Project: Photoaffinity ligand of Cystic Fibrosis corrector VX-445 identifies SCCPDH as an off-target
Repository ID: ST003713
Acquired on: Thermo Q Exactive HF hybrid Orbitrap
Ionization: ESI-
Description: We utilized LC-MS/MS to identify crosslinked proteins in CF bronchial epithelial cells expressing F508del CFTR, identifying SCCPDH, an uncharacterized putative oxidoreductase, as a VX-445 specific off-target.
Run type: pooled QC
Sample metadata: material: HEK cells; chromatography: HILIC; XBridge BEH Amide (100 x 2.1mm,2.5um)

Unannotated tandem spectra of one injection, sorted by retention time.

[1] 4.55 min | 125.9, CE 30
50.3;66
97.7;66
121.0;69
125.9;999
125.9;123

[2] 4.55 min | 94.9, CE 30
51.6;47
81.4;48
87.2;53
94.9;999
95.0;122

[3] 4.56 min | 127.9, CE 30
59.9;89
72.0;86
89.7;90
95.0;92
101.8;95
107.8;111
127.9;999
128.1;108

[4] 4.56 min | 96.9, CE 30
75.8;36
79.0;999
96.9;101
97.0;86
97.0;97

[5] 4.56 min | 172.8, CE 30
69.8;107
79.3;109
86.2;121
96.7;104
105.0;110
128.9;147
133.0;115
135.1;106
151.7;116
153.0;264
172.8;330
172.8;999

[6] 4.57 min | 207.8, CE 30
125.9;547
127.9;999
157.9;249
159.9;458
162.8;480
163.8;408
166.1;34
207.8;58

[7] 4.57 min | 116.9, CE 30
50.8;39
99.9;278
116.9;999

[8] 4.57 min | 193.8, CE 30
158.8;999
193.8;519

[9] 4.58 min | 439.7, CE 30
53.5;455
56.6;488
57.6;413
62.1;419
62.9;490
76.1;471
99.0;461
102.2;409
115.3;500
118.9;458
143.9;480
197.8;501
207.9;504
208.5;999
211.7;504
311.3;495
405.6;579

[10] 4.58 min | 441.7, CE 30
51.0;499
89.3;631
197.8;999
320.3;679

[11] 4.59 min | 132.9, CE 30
57.2;32
68.3;32
106.8;32
116.1;34
132.9;999

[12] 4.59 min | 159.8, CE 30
52.0;144
54.1;160
57.8;156
62.9;139
74.7;142
80.0;137
81.5;139
114.7;124
159.8;999
